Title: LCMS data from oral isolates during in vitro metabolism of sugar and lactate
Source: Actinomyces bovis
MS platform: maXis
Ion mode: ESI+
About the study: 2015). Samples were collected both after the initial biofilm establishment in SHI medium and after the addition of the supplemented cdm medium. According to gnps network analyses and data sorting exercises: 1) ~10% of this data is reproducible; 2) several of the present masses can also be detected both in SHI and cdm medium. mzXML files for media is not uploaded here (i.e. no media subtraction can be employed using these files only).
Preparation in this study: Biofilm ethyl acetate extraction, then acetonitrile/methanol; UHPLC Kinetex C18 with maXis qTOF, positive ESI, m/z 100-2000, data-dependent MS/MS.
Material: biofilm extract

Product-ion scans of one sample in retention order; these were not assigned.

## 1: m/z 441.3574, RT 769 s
ion 441.3521: 100; ion 438.5012: 17; ion 439.5080: 16; ion 95.0853: 12; ion 262.9261: 11; ion 439.3453: 11; ion 354.8383: 10; ion 401.2735: 10; ion 403.8346: 10; ion 167.1619: 9; ion 306.8860: 9; ion 217.0733: 9; ion 220.0420: 8; ion 308.1879: 8; ion 226.9534: 8; ion 135.0051: 7; ion 422.3963: 7; ion 295.1809: 5; ion 385.2328: 4; ion 427.8292: 4

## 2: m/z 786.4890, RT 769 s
ion 184.0719: 100; ion 752.4899: 57; ion 753.4894: 39; ion 752.9850: 38; ion 784.5755: 21; ion 782.5711: 15; ion 725.5679: 15; ion 185.0764: 14; ion 784.5014: 11; ion 150.1273: 11; ion 718.3483: 11; ion 666.4788: 10; ion 753.9930: 10; ion 566.8874: 10; ion 783.5004: 10; ion 753.0751: 9; ion 379.2369: 9; ion 577.5513: 9; ion 699.9794: 9; ion 243.9388: 9; ion 709.4627: 8; ion 184.0247: 8; ion 446.8230: 8; ion 542.4841: 8; ion 124.9976: 8; ion 543.5075: 8; ion 706.9999: 8; ion 310.9191: 8; ion 653.6215: 8; ion 648.6093: 7; ion 687.4777: 7; ion 750.8727: 7; ion 753.9517: 7; ion 605.5432: 7; ion 265.9683: 7; ion 380.2530: 7

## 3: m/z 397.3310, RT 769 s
ion 397.3286: 100; ion 264.2655: 14; ion 185.0739: 12; ion 199.1479: 11; ion 381.3227: 11; ion 172.1101: 10; ion 360.4386: 9; ion 389.2471: 9; ion 395.2817: 9; ion 155.0217: 9; ion 262.9179: 9; ion 270.2110: 9; ion 211.1068: 8; ion 371.2375: 8; ion 113.9624: 8; ion 184.0679: 8; ion 285.3314: 8; ion 270.9718: 8; ion 393.7796: 8; ion 293.1193: 8; ion 124.9998: 7; ion 373.1958: 7; ion 135.0010: 7; ion 341.2462: 7; ion 160.1128: 6; ion 380.3850: 6; ion 304.9993: 6; ion 329.2399: 6; ion 395.3213: 6; ion 322.1608: 6; ion 140.0697: 5; ion 200.9494: 5; ion 266.0722: 5; ion 390.9412: 5; ion 391.3191: 5; ion 379.3145: 4

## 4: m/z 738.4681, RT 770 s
ion 708.4642: 100; ion 708.9691: 60; ion 738.4655: 40; ion 184.0770: 26; ion 185.0699: 14; ion 725.5458: 12; ion 735.5602: 12; ion 734.5584: 11; ion 356.2456: 11; ion 151.1460: 10; ion 706.9767: 10; ion 124.9976: 10; ion 262.9230: 10; ion 270.9933: 10; ion 477.2199: 10; ion 216.9210: 10; ion 363.9080: 10; ion 390.2452: 10; ion 700.4747: 10; ion 708.6561: 9; ion 709.9797: 9; ion 596.3018: 9; ion 399.2804: 9; ion 682.4703: 9; ion 171.1194: 9; ion 187.1508: 9; ion 286.9643: 9; ion 511.4292: 9; ion 378.1449: 9; ion 703.3746: 9; ion 709.4667: 9; ion 467.4293: 9; ion 592.9241: 9; ion 543.5077: 8; ion 728.5996: 8; ion 601.1910: 8

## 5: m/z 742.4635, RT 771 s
ion 708.4619: 100; ion 708.9643: 82; ion 709.4653: 58; ion 184.0760: 16; ion 709.9739: 12; ion 740.5513: 9; ion 740.5292: 8; ion 738.9441: 8; ion 738.4702: 8; ion 599.5258: 7; ion 739.5507: 6; ion 359.2834: 6; ion 710.9605: 6; ion 710.5201: 6; ion 739.5693: 5; ion 725.5948: 5; ion 164.0069: 5; ion 726.5680: 5; ion 514.2822: 5; ion 707.9583: 5; ion 315.0068: 5; ion 682.5310: 5; ion 587.8659: 4; ion 558.4563: 4; ion 570.5214: 4; ion 705.6937: 4; ion 605.8994: 4; ion 603.5721: 4; ion 605.5387: 4; ion 336.9183: 4; ion 604.5579: 4; ion 150.1298: 4; ion 738.9852: 4; ion 104.1042: 4; ion 557.4409: 4; ion 315.2329: 4

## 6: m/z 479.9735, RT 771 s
ion 479.9704: 100; ion 409.3418: 24; ion 478.3316: 21; ion 201.1075: 15; ion 135.1139: 14; ion 159.1222: 14; ion 477.3403: 13; ion 155.1109: 13; ion 441.1369: 12; ion 226.0908: 12; ion 371.2607: 12; ion 451.4373: 12; ion 184.0815: 11; ion 214.2531: 11; ion 216.9210: 11; ion 389.2433: 11; ion 416.1899: 11; ion 439.1308: 11; ion 195.1242: 10; ion 225.8874: 10; ion 440.3389: 10; ion 441.2498: 10; ion 437.3912: 9; ion 435.3167: 9; ion 478.4134: 9; ion 410.3355: 9; ion 185.8897: 9

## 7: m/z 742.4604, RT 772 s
ion 708.4633: 100; ion 708.9643: 78; ion 709.4615: 32; ion 709.9656: 9; ion 742.4547: 7; ion 719.4430: 5; ion 184.0743: 5; ion 710.4471: 4; ion 710.9774: 4; ion 603.5491: 4; ion 686.4449: 4; ion 709.3776: 4; ion 385.7057: 3; ion 708.0216: 3; ion 740.6042: 3; ion 705.5190: 3; ion 326.9760: 3; ion 162.9534: 3; ion 270.9705: 3; ion 558.5148: 3; ion 738.3335: 3; ion 577.5561: 3; ion 708.7367: 3; ion 719.9507: 3; ion 574.8713: 3; ion 674.0238: 3; ion 709.6129: 3; ion 726.5668: 3; ion 146.9764: 3; ion 738.4907: 3; ion 712.3016: 3; ion 445.8938: 3; ion 698.5848: 3; ion 708.7848: 3; ion 725.5625: 3; ion 113.1269: 3

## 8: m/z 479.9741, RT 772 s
ion 479.9688: 100; ion 409.3305: 24; ion 477.3289: 20; ion 449.7769: 17; ion 240.1151: 15; ion 441.2914: 15; ion 107.0879: 14; ion 350.8084: 14; ion 285.1600: 14; ion 431.3147: 13; ion 256.3045: 12; ion 243.2027: 12; ion 135.0005: 12; ion 285.7316: 12; ion 239.2370: 11; ion 265.0733: 11; ion 366.8905: 11; ion 167.1799: 11; ion 176.0752: 10; ion 478.3347: 10; ion 165.1686: 10; ion 200.9466: 10; ion 326.9076: 10; ion 226.9534: 9; ion 415.7920: 9; ion 437.3536: 9; ion 476.2393: 9; ion 308.0831: 8

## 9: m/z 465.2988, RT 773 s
ion 465.2978: 100; ion 242.2786: 30; ion 329.1711: 19; ion 174.9967: 19; ion 323.2009: 18; ion 269.9950: 17; ion 160.8313: 16; ion 337.1555: 16; ion 343.7801: 16; ion 354.3472: 16; ion 448.3891: 16; ion 463.3379: 16; ion 181.1526: 15; ion 277.0915: 15; ion 446.8144: 15; ion 184.8896: 14; ion 142.1240: 14; ion 226.9623: 14; ion 385.2288: 14; ion 433.8104: 14; ion 250.1762: 13; ion 463.0033: 13; ion 431.7940: 13; ion 463.2260: 12; ion 169.1024: 12; ion 228.2684: 12; ion 425.3380: 12; ion 439.8417: 11; ion 243.2771: 11

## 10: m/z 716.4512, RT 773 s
ion 686.4483: 100; ion 184.0727: 73; ion 686.9484: 41; ion 703.5762: 22; ion 577.5499: 14; ion 687.4495: 14; ion 704.5815: 13; ion 542.4906: 10; ion 578.5624: 9; ion 714.6119: 8; ion 398.2905: 8; ion 566.2805: 7; ion 465.3444: 7; ion 547.5048: 7; ion 166.0623: 7; ion 686.3246: 7; ion 121.1011: 6; ion 209.0503: 6; ion 422.2939: 6; ion 714.4525: 6; ion 174.0082: 6; ion 305.0166: 6; ion 685.2093: 6; ion 714.6275: 6; ion 247.8240: 5; ion 713.5394: 5; ion 124.9975: 5; ion 397.2704: 5; ion 441.9687: 5; ion 573.5002: 5; ion 686.8085: 5; ion 650.9020: 5; ion 687.0182: 5; ion 185.0725: 5; ion 508.2473: 5; ion 171.1063: 5

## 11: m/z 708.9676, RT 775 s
ion 184.0760: 100; ion 185.0812: 66; ion 708.9717: 46; ion 705.5881: 38; ion 706.5912: 27; ion 186.0791: 26; ion 664.4421: 23; ion 664.9409: 23; ion 665.9467: 23; ion 707.4446: 15; ion 125.0036: 14; ion 706.5218: 13; ion 706.4820: 11; ion 150.1273: 10; ion 671.4482: 10; ion 689.7864: 10; ion 421.2503: 9; ion 665.4511: 9; ion 566.5600: 9; ion 705.9954: 9; ion 565.5325: 9; ion 387.2454: 9; ion 217.9544: 8; ion 394.8845: 8; ion 422.8039: 8; ion 642.9377: 8; ion 706.8523: 8; ion 366.1609: 8; ion 544.8718: 8; ion 443.9194: 8; ion 257.2206: 8; ion 706.9481: 8; ion 438.9060: 8; ion 325.2776: 8; ion 341.2476: 8; ion 250.1834: 7

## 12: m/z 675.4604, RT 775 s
ion 642.9371: 100; ion 642.4351: 96; ion 672.4321: 49; ion 672.9356: 45; ion 643.4388: 43; ion 673.4354: 32; ion 673.9169: 19; ion 675.4655: 18; ion 535.5129: 15; ion 133.0878: 14; ion 673.5468: 13; ion 177.1094: 13; ion 358.2297: 13; ion 309.2103: 12; ion 371.2473: 12; ion 643.9399: 12; ion 254.1338: 12; ion 331.3285: 11; ion 383.3311: 11; ion 473.9607: 11; ion 639.8251: 11; ion 305.1606: 11; ion 641.8413: 11; ion 422.8980: 11; ion 563.5224: 11; ion 604.8364: 11; ion 672.6215: 11; ion 643.6264: 10; ion 207.0640: 10; ion 226.9523: 10; ion 610.8569: 10; ion 610.3923: 10; ion 623.1116: 9; ion 673.0737: 9; ion 367.3119: 9; ion 446.3254: 9

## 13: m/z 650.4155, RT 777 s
ion 620.4368: 100; ion 620.9392: 49; ion 648.4675: 12; ion 226.9635: 11; ion 411.8899: 9; ion 632.6609: 9; ion 621.4224: 8; ion 647.4612: 8; ion 566.8207: 8; ion 463.2666: 7; ion 612.9302: 7; ion 158.9731: 7; ion 447.9190: 7; ion 597.6779: 7; ion 620.3682: 7; ion 359.2302: 7; ion 377.2436: 7; ion 309.2916: 6; ion 379.9427: 6; ion 446.9133: 6; ion 647.5013: 6; ion 354.2420: 6; ion 647.5888: 6; ion 449.8207: 6; ion 232.1401: 6; ion 621.9431: 6; ion 622.1342: 6; ion 647.9468: 6; ion 648.9046: 6; ion 608.5626: 5; ion 497.3083: 5; ion 259.1811: 5; ion 516.9559: 5; ion 264.2747: 5; ion 265.2916: 5; ion 620.6408: 5

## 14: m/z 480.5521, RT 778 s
ion 332.2319: 100; ion 364.9259: 100; ion 413.2805: 97; ion 226.9597: 93; ion 423.3673: 88; ion 216.9386: 76; ion 419.3188: 74; ion 477.3410: 74; ion 228.2719: 72; ion 343.9088: 71; ion 332.0074: 69; ion 172.0885: 64; ion 265.2563: 59; ion 379.1556: 57; ion 423.3222: 57; ion 478.3683: 55; ion 208.1131: 53; ion 365.9150: 50; ion 433.1571: 50; ion 478.4112: 48; ion 177.0530: 45; ion 310.8546: 41; ion 478.3414: 34

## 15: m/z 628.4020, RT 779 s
ion 628.4073: 100; ion 598.4070: 82; ion 598.9108: 27; ion 461.2792: 19; ion 352.8977: 16; ion 151.1463: 16; ion 227.1255: 16; ion 626.4382: 15; ion 340.2032: 15; ion 357.2106: 15; ion 188.1029: 14; ion 183.0979: 14; ion 626.0477: 14; ion 441.2076: 13; ion 585.4807: 12; ion 611.4932: 12; ion 343.1964: 12; ion 449.2619: 12; ion 244.9798: 12; ion 493.2709: 12; ion 460.1557: 12; ion 589.2622: 12; ion 599.4274: 11; ion 622.8201: 11; ion 227.0895: 11; ion 310.0025: 11; ion 439.3113: 11; ion 626.3814: 11; ion 626.5906: 11; ion 102.8771: 11; ion 326.1764: 11; ion 615.7823: 11; ion 617.7445: 11; ion 587.3946: 11; ion 615.2490: 11

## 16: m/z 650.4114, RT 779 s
ion 620.4203: 100; ion 620.9201: 50; ion 621.4136: 20; ion 265.2758: 8; ion 184.8958: 7; ion 264.2766: 7; ion 619.8510: 7; ion 152.0848: 6; ion 353.9306: 6; ion 448.9340: 6; ion 282.2957: 6; ion 149.0955: 6; ion 618.4224: 6; ion 226.9553: 5; ion 648.4299: 5; ion 189.0430: 5; ion 347.2455: 5; ion 620.8572: 5; ion 336.2671: 5; ion 610.3814: 5; ion 369.2795: 5; ion 155.0146: 5; ion 200.9554: 5; ion 511.9337: 5; ion 646.4182: 5; ion 613.2711: 5; ion 630.5574: 5; ion 633.8000: 5; ion 648.2968: 5; ion 174.0246: 5; ion 244.9733: 5; ion 468.2857: 5; ion 270.9788: 5; ion 297.1454: 5; ion 598.4198: 5; ion 239.9684: 4

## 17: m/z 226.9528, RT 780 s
ion 204.9661: 100; ion 225.1359: 95; ion 225.1579: 77; ion 158.9589: 73; ion 184.2056: 65; ion 116.9713: 60; ion 185.1142: 52; ion 183.0863: 51

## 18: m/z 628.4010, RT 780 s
ion 598.3989: 100; ion 598.8934: 57; ion 628.4014: 14; ion 599.3951: 11; ion 626.4169: 9; ion 576.3797: 7; ion 493.2571: 7; ion 539.0206: 6; ion 355.1830: 6; ion 583.3671: 5; ion 430.0547: 5; ion 135.0054: 5; ion 336.9216: 5; ion 594.7664: 5; ion 333.2203: 5; ion 421.9176: 5; ion 357.2003: 5; ion 321.1219: 4; ion 599.8979: 4; ion 609.4261: 4; ion 243.9418: 4; ion 543.4979: 4; ion 158.9589: 4; ion 546.3364: 4; ion 560.4893: 4; ion 605.7322: 4; ion 327.1989: 4; ion 625.0368: 4; ion 625.1746: 4; ion 132.9846: 4; ion 339.2819: 4; ion 329.1530: 4; ion 606.3878: 4; ion 625.3671: 4; ion 376.2930: 4; ion 598.9699: 4

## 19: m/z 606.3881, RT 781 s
ion 606.3845: 100; ion 576.3833: 31; ion 604.4860: 23; ion 540.9028: 16; ion 483.3008: 13; ion 603.5302: 13; ion 587.4118: 13; ion 603.4240: 12; ion 135.0004: 12; ion 552.0030: 11; ion 310.3296: 10; ion 319.1456: 10; ion 370.3441: 10; ion 252.1063: 10; ion 421.8481: 10; ion 604.3815: 10; ion 497.2875: 10; ion 320.8545: 10; ion 186.8812: 9; ion 392.1657: 9; ion 576.8920: 9; ion 458.4324: 9; ion 474.9066: 9; ion 483.4671: 9; ion 362.2315: 9; ion 439.7460: 9; ion 473.9226: 9; ion 577.2300: 9; ion 123.1089: 9; ion 268.9332: 9; ion 336.2498: 9; ion 150.1224: 9; ion 283.2541: 9; ion 382.2657: 9; ion 471.8625: 9; ion 545.7179: 9

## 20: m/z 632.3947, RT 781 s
ion 598.3973: 100; ion 598.8990: 70; ion 599.4045: 33; ion 600.3989: 6; ion 599.8992: 6; ion 598.1516: 4; ion 601.4198: 4; ion 630.4506: 4; ion 199.1393: 4; ion 629.3698: 3; ion 598.9780: 3; ion 628.7626: 3; ion 628.8874: 3; ion 629.5413: 3; ion 160.0724: 3; ion 262.1746: 3; ion 315.0064: 3; ion 265.0990: 3; ion 599.0939: 3; ion 294.8901: 3; ion 592.0128: 3; ion 362.9227: 3; ion 576.8911: 3; ion 596.7872: 3; ion 319.0461: 3; ion 348.1778: 3; ion 629.4717: 3; ion 267.2094: 3; ion 359.1662: 3; ion 377.2395: 3; ion 416.2585: 3; ion 560.9464: 3; ion 328.1897: 2; ion 598.0101: 2; ion 630.3955: 2; ion 576.3792: 2

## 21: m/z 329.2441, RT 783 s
ion 329.2408: 100; ion 327.2310: 37; ion 286.2816: 21; ion 267.2616: 19; ion 327.3406: 18; ion 250.2644: 14; ion 287.3010: 13; ion 131.1025: 12; ion 109.1012: 11; ion 200.8647: 11; ion 286.3073: 11; ion 289.2139: 10; ion 327.2698: 10; ion 285.2739: 10; ion 289.2477: 10; ion 268.2614: 9; ion 249.2202: 9; ion 313.1549: 8; ion 179.1039: 8; ion 238.1024: 8; ion 267.9486: 8; ion 187.1534: 8; ion 324.7772: 8; ion 177.1251: 8; ion 313.2782: 8; ion 291.1802: 7; ion 267.8769: 6; ion 307.2766: 6; ion 327.1163: 5; ion 262.8938: 5

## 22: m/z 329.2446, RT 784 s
ion 329.2407: 100; ion 327.2260: 36; ion 287.2846: 16; ion 299.1606: 12; ion 286.2797: 11; ion 121.0968: 11; ion 311.2736: 11; ion 191.1744: 10; ion 287.3082: 10; ion 322.9078: 10; ion 304.2926: 9; ion 271.2392: 8; ion 201.1695: 7; ion 289.1632: 7; ion 285.2776: 5; ion 272.2103: 5

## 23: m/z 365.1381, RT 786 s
ion 365.1365: 100; ion 158.9622: 28; ion 327.2264: 15; ion 203.0511: 13; ion 205.0753: 12; ion 330.2990: 12; ion 290.1625: 10; ion 322.2859: 10; ion 150.1299: 10; ion 124.9999: 10; ion 226.9458: 10; ion 245.0717: 10; ion 363.2480: 8; ion 297.1641: 8; ion 305.1698: 8; ion 184.8816: 8; ion 363.1908: 8; ion 325.1649: 8; ion 326.2188: 7; ion 324.2504: 7; ion 360.0950: 7; ion 362.2508: 7; ion 352.1704: 5

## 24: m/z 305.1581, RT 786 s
ion 305.1566: 100; ion 303.1402: 10; ion 235.1208: 9; ion 238.9509: 8; ion 303.1774: 8; ion 180.1416: 8; ion 150.1323: 7; ion 230.1971: 7; ion 258.0504: 6; ion 115.9619: 5

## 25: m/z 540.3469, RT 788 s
ion 510.3483: 100; ion 540.3402: 95; ion 537.5790: 69; ion 538.5867: 53; ion 200.9489: 24; ion 241.2205: 24; ion 406.9483: 24; ion 510.8573: 22; ion 284.9249: 22; ion 538.3848: 21; ion 221.1478: 19; ion 226.9475: 19; ion 537.6358: 19; ion 510.2687: 19; ion 218.9777: 18; ion 492.5684: 18; ion 150.1225: 18; ion 210.1105: 18; ion 518.3204: 17; ion 255.2320: 17; ion 327.8440: 16; ion 308.3313: 16; ion 252.8846: 15; ion 538.4547: 15; ion 265.2679: 14; ion 471.3358: 14; ion 503.4493: 14; ion 336.9225: 14; ion 405.4682: 14; ion 497.2836: 14; ion 385.3463: 13; ion 413.8708: 13; ion 444.7307: 13; ion 135.0052: 13; ion 417.2300: 13

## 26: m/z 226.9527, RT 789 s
ion 111.1207: 100; ion 140.0485: 87; ion 90.9795: 86; ion 184.1084: 83; ion 185.2173: 73; ion 225.1337: 71; ion 198.1100: 70; ion 202.9716: 70; ion 181.0723: 67; ion 141.9319: 66; ion 158.9632: 63; ion 97.9339: 60; ion 166.0829: 60; ion 224.1975: 59; ion 119.9693: 49; ion 184.2030: 49; ion 126.9633: 40

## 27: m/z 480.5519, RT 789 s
ion 480.5490: 100; ion 441.3294: 31; ion 478.3304: 10; ion 217.1085: 9; ion 442.3341: 8; ion 309.1844: 8; ion 372.2198: 8; ion 197.1281: 7; ion 477.8489: 7; ion 477.3170: 7; ion 366.8752: 7; ion 205.1436: 6; ion 447.7827: 6; ion 439.2661: 6; ion 257.2995: 6; ion 353.2281: 6; ion 355.2170: 6; ion 409.3221: 6; ion 158.9615: 6; ion 172.1179: 6; ion 256.2949: 6; ion 324.8095: 6; ion 240.2693: 6; ion 438.9699: 6; ion 415.2849: 5; ion 423.3335: 5; ion 477.4126: 5; ion 244.2902: 5; ion 260.9516: 5; ion 478.3990: 5; ion 450.1568: 5; ion 378.2338: 5; ion 354.3323: 5; ion 150.1273: 5; ion 440.9194: 5; ion 478.2872: 5

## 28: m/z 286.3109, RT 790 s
ion 286.3087: 100; ion 284.2939: 31; ion 210.8871: 13; ion 145.1197: 11; ion 239.1385: 10; ion 204.0363: 10; ion 271.0950: 10; ion 219.1013: 9; ion 185.1360: 8; ion 217.1085: 8; ion 233.9016: 8; ion 268.2908: 8; ion 136.1011: 7; ion 269.3023: 6; ion 216.9238: 6

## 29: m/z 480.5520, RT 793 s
ion 480.5503: 100; ion 444.3017: 28; ion 437.2635: 21; ion 444.8178: 13; ion 478.3333: 11; ion 469.3246: 8; ion 445.8138: 7; ion 438.2598: 7; ion 444.9910: 7; ion 270.3192: 6; ion 311.2668: 6; ion 444.7686: 6; ion 195.0656: 6; ion 282.2271: 6; ion 445.3038: 6; ion 289.1397: 6; ion 228.2657: 6; ion 239.1848: 5; ion 344.8736: 5; ion 447.9810: 5; ion 282.3141: 5; ion 477.5174: 5; ion 438.2880: 5; ion 478.1928: 5; ion 201.0455: 5; ion 325.1758: 5; ion 355.2548: 5; ion 439.1282: 5; ion 478.3820: 5; ion 218.9189: 5; ion 477.3217: 5; ion 338.2823: 5; ion 395.2662: 5; ion 463.8092: 5; ion 296.9070: 5; ion 256.3015: 5

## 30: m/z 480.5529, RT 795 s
ion 480.5504: 100; ion 437.2640: 18; ion 438.2735: 15; ion 478.3515: 11; ion 477.3300: 11; ion 394.2605: 11; ion 413.2641: 11; ion 170.0071: 9; ion 414.2755: 8; ion 243.9422: 8; ion 256.2919: 8; ion 183.0166: 7; ion 393.2943: 7; ion 397.2709: 7; ion 478.2919: 6; ion 150.1223: 6; ion 227.0736: 6; ion 444.2987: 6; ion 161.0259: 6; ion 200.1182: 6; ion 388.2272: 6; ion 336.2685: 6; ion 360.3218: 6; ion 435.2879: 6; ion 183.9993: 6; ion 461.3267: 6; ion 158.0096: 5; ion 169.1210: 5; ion 211.0463: 5; ion 228.2778: 5; ion 396.2536: 5; ion 154.9921: 5; ion 228.0914: 5; ion 155.9947: 5; ion 184.0735: 5; ion 448.2507: 5

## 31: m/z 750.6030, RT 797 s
ion 413.2667: 100; ion 414.2664: 16; ion 748.5204: 8; ion 301.1424: 7; ion 302.1469: 6; ion 747.5148: 6; ion 415.2610: 6; ion 120.9633: 5; ion 244.1660: 5; ion 370.2646: 5; ion 184.0763: 5; ion 195.0977: 4; ion 451.2262: 4; ion 483.2404: 4; ion 185.0739: 4; ion 462.8883: 4; ion 173.0751: 4; ion 338.9270: 4; ion 221.0708: 4; ion 181.1207: 3; ion 418.8752: 3; ion 447.9060: 3; ion 186.1205: 3; ion 270.9831: 3; ion 417.3075: 3; ion 686.6072: 3; ion 226.9536: 3; ion 353.9170: 3; ion 585.5155: 3; ion 273.9174: 3; ion 364.1930: 3; ion 243.9391: 3; ion 748.6501: 3; ion 338.0958: 3; ion 392.2885: 3; ion 423.3216: 3

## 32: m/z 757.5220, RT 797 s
ion 184.0731: 100; ion 757.5197: 63; ion 755.5982: 16; ion 365.1424: 13; ion 556.8610: 11; ion 185.0725: 8; ion 415.2812: 8; ion 417.3888: 7; ion 420.3476: 7; ion 259.9434: 7; ion 502.3274: 7; ion 755.6857: 7; ion 488.8741: 7; ion 619.5207: 7; ion 216.9182: 7; ion 250.1765: 7; ion 602.8467: 7; ion 712.3819: 7; ion 353.9163: 6; ion 366.1409: 6; ion 589.5534: 6; ion 430.8977: 6; ion 146.9838: 6; ion 158.9667: 6; ion 417.3380: 6; ion 419.3246: 6; ion 356.8321: 6; ion 406.2222: 6; ion 422.2904: 6; ion 475.3151: 6; ion 696.5302: 6; ion 292.3194: 6; ion 625.4146: 6; ion 666.4659: 6; ion 192.0010: 6; ion 283.0871: 6

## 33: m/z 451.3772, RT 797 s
ion 451.3753: 100; ion 413.2648: 21; ion 353.0414: 12; ion 449.3638: 11; ion 427.8254: 10; ion 228.2657: 10; ion 189.1629: 10; ion 449.3334: 10; ion 436.4181: 10; ion 448.3392: 9; ion 135.0029: 9; ion 318.9506: 9; ion 414.2760: 9; ion 408.4193: 8; ion 189.0151: 8; ion 128.9558: 8; ion 408.2986: 8; ion 250.9200: 7; ion 324.8924: 7; ion 448.4867: 7; ion 433.2888: 6

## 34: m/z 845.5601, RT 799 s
ion 777.5712: 100; ion 778.5678: 60; ion 774.6333: 19; ion 779.5723: 17; ion 845.5671: 16; ion 371.2262: 15; ion 146.9794: 13; ion 284.9215: 13; ion 245.9510: 12; ion 453.3633: 12; ion 835.6655: 12; ion 649.5221: 12; ion 184.0751: 12; ion 286.9576: 12; ion 125.0021: 12; ion 430.3192: 12; ion 505.3220: 11; ion 773.1608: 11; ion 186.0796: 11; ion 353.0711: 11; ion 326.8933: 11; ion 414.3325: 11; ion 799.5391: 11; ion 134.9986: 11; ion 310.9367: 11; ion 706.8043: 11; ion 746.8700: 11; ion 842.5234: 11; ion 634.4300: 10; ion 843.5745: 10; ion 250.2551: 10; ion 158.9637: 10; ion 167.9838: 10; ion 566.9160: 10; ion 571.9167: 10; ion 801.5450: 10

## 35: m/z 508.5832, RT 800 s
ion 508.5825: 100; ion 506.3616: 10; ion 156.0691: 8; ion 478.2522: 8; ion 200.9493: 7; ion 506.3238: 7; ion 226.9610: 7; ion 161.0232: 7; ion 437.8739: 7; ion 444.8143: 7; ion 175.9563: 7; ion 158.9601: 6; ion 369.1659: 6; ion 375.2071: 6; ion 301.8896: 6; ion 304.9749: 6; ion 465.3531: 5; ion 490.5427: 5; ion 459.3492: 5; ion 242.8459: 5; ion 465.4003: 5; ion 231.1188: 5; ion 271.3145: 4; ion 383.3289: 4; ion 383.2120: 4; ion 422.2939: 4; ion 256.3044: 4; ion 375.9458: 4; ion 465.2758: 4; ion 483.1611: 4; ion 295.3552: 4; ion 469.2466: 4; ion 506.4811: 3; ion 506.1990: 3

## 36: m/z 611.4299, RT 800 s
ion 611.4267: 100; ion 150.1281: 16; ion 200.9476: 15; ion 440.3153: 15; ion 569.4015: 13; ion 609.3625: 13; ion 578.5081: 12; ion 151.1263: 11; ion 195.1001: 11; ion 151.1459: 10; ion 152.0771: 10; ion 167.9167: 10; ion 215.1424: 9; ion 255.2286: 9; ion 414.2755: 9; ion 475.8527: 9; ion 166.0624: 9; ion 471.3225: 9; ion 205.0809: 8; ion 443.3255: 8; ion 439.3136: 8; ion 275.1965: 8; ion 264.9274: 8; ion 216.9267: 7; ion 381.3132: 7; ion 397.3141: 7; ion 477.8954: 7; ion 609.4057: 7; ion 405.9249: 7; ion 592.7960: 7; ion 608.4752: 7; ion 336.9299: 7; ion 337.2355: 7; ion 395.3291: 7; ion 474.9285: 7; ion 608.7388: 7

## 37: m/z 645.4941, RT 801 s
ion 645.4913: 100; ion 360.2231: 2; ion 229.9795: 2; ion 343.1789: 1; ion 377.2550: 1; ion 345.2178: 1; ion 358.1938: 1; ion 359.2182: 1; ion 602.4766: 1; ion 315.1902: 1; ion 211.1472: 1; ion 437.8947: 1; ion 341.1892: 1; ion 500.8622: 1; ion 358.1674: 1; ion 477.9953: 1; ion 575.1287: 1; ion 134.9998: 1; ion 174.0843: 1; ion 217.0997: 1; ion 292.2611: 1; ion 547.2906: 1; ion 362.9213: 1; ion 616.3388: 1; ion 642.9194: 1; ion 643.4087: 1; ion 275.1932: 1; ion 375.9461: 1; ion 626.1356: 1; ion 372.1583: 1; ion 124.9953: 1; ion 579.3987: 1; ion 131.0893: 1; ion 340.1514: 1; ion 342.2136: 1; ion 508.9564: 1

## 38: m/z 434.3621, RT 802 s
ion 434.3605: 100; ion 184.0814: 16; ion 151.1508: 15; ion 206.0310: 15; ion 392.3156: 14; ion 226.9503: 13; ion 180.9520: 13; ion 432.3795: 13; ion 177.0006: 12; ion 394.2693: 12; ion 400.7887: 12; ion 359.1545: 12; ion 389.7536: 12; ion 184.8835: 11; ion 338.3369: 11; ion 270.9802: 11; ion 365.1313: 10; ion 432.3442: 10; ion 242.8365: 10; ion 237.9274: 10; ion 299.9630: 10; ion 320.8581: 9; ion 198.9260: 9; ion 365.3100: 9; ion 227.9558: 8; ion 418.1977: 7; ion 431.3517: 7; ion 346.3347: 6; ion 227.1842: 6; ion 416.3399: 6; ion 351.1521: 4

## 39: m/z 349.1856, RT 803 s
ion 349.1855: 100; ion 264.2658: 28; ion 110.0630: 27; ion 343.2824: 16; ion 184.0728: 12; ion 219.1132: 12; ion 308.1496: 10; ion 265.9652: 10; ion 259.8919: 8; ion 347.2838: 8; ion 347.3320: 8; ion 347.2021: 7; ion 260.0171: 7; ion 197.9757: 6; ion 214.9615: 5

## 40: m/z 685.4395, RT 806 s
ion 685.4345: 100; ion 617.5049: 5; ion 150.1281: 5; ion 667.1025: 4; ion 547.8590: 3; ion 420.9128: 3; ion 263.1037: 3; ion 158.9640: 3; ion 226.9521: 3; ion 616.6849: 3; ion 200.9522: 3; ion 376.3285: 3; ion 615.4648: 3; ion 585.5133: 3; ion 151.1239: 3; ion 617.7579: 3; ion 105.0730: 3; ion 480.8672: 3; ion 577.3887: 3; ion 643.4294: 3; ion 626.9080: 3; ion 216.9211: 3; ion 619.8719: 3; ion 293.0409: 3; ion 501.8740: 3; ion 643.0963: 3; ion 285.2205: 2; ion 565.3059: 2; ion 254.2345: 2; ion 368.1109: 2; ion 184.0761: 2; ion 550.3353: 2; ion 243.9419: 2; ion 255.1524: 2; ion 447.2817: 2; ion 481.8977: 2
